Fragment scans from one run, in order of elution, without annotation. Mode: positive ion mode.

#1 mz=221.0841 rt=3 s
       m/z  INTENSITY
   73.0473        541
   75.0267         27
   91.0578        999
   93.0370         22
  111.0807         23
  207.0318         25
  221.0842        287

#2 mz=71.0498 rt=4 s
       m/z  INTENSITY
   53.0393        136
   55.5243         27
   63.3749         25
   67.9944         28
   71.0497        999

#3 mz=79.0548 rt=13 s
       m/z  INTENSITY
   53.0393         80
   56.9655        999
   57.9355        181
   58.5053         55
   67.5104        157
   72.9377        442
   73.9381        199
   74.9385        172
   76.5156        129
   79.0547        232

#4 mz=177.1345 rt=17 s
       m/z  INTENSITY
   55.9350        122
   59.9411         78
   90.9480         72
  113.9637         93
  115.9540         78
  118.0863        999
  128.9507        268
  133.9646         81
  146.9611        108
  149.0122         86

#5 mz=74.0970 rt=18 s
       m/z  INTENSITY
   55.9351          6
   56.0502        239
   57.0342         76
   57.0705         12
   58.0659         12
   59.0736         10
   74.0969        999

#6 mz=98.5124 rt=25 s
       m/z  INTENSITY
   56.9655        408
   57.9355         22
   70.0657         43
   71.0497         96
   72.9376        154
   77.9993        146
   87.0044        999
   90.9480         90
   96.0097        109

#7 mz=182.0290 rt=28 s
       m/z  INTENSITY
   80.9455        117
   98.9557         40
  116.9662        342
  130.9818        408
  131.9533         53
  144.9973        156
  156.9974         98
  158.9775         73
  159.0129        999
  176.9805        159

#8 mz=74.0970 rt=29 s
       m/z  INTENSITY
   56.0502        293
   57.0342        100
   57.0705         21
   58.0657         15
   59.0737         11
   74.0969        999

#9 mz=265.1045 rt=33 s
       m/z  INTENSITY
   55.0549         53
   57.0704        121
   67.0547         71
   69.0705        127
   81.0703         80
   95.0859         95
  201.9211         71
  265.1035        999

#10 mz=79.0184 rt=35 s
       m/z  INTENSITY
   56.9655        999
   58.5052         67
   63.9983         21
   67.5104        148
   76.5156        113
   79.0176         25
   79.0223         33

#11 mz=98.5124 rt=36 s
       m/z  INTENSITY
   56.9655        353
   70.0658         42
   71.0497        112
   72.9376        125
   77.9992        151
   87.0044        999
   90.9480         92
   96.0096        107

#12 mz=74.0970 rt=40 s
       m/z  INTENSITY
   56.0502        272
   57.0342         96
   57.0706         18
   58.0659         13
   59.0736         11
   74.0970        999

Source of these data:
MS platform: q-exactive plus
Study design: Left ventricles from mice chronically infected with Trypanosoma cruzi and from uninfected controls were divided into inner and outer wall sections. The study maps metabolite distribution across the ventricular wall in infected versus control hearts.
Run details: run type: blank
Project: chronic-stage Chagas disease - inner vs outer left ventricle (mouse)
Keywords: Chagas disease, chronic-stage, mouse model, chemical cartography, left ventricle, spatial mapping
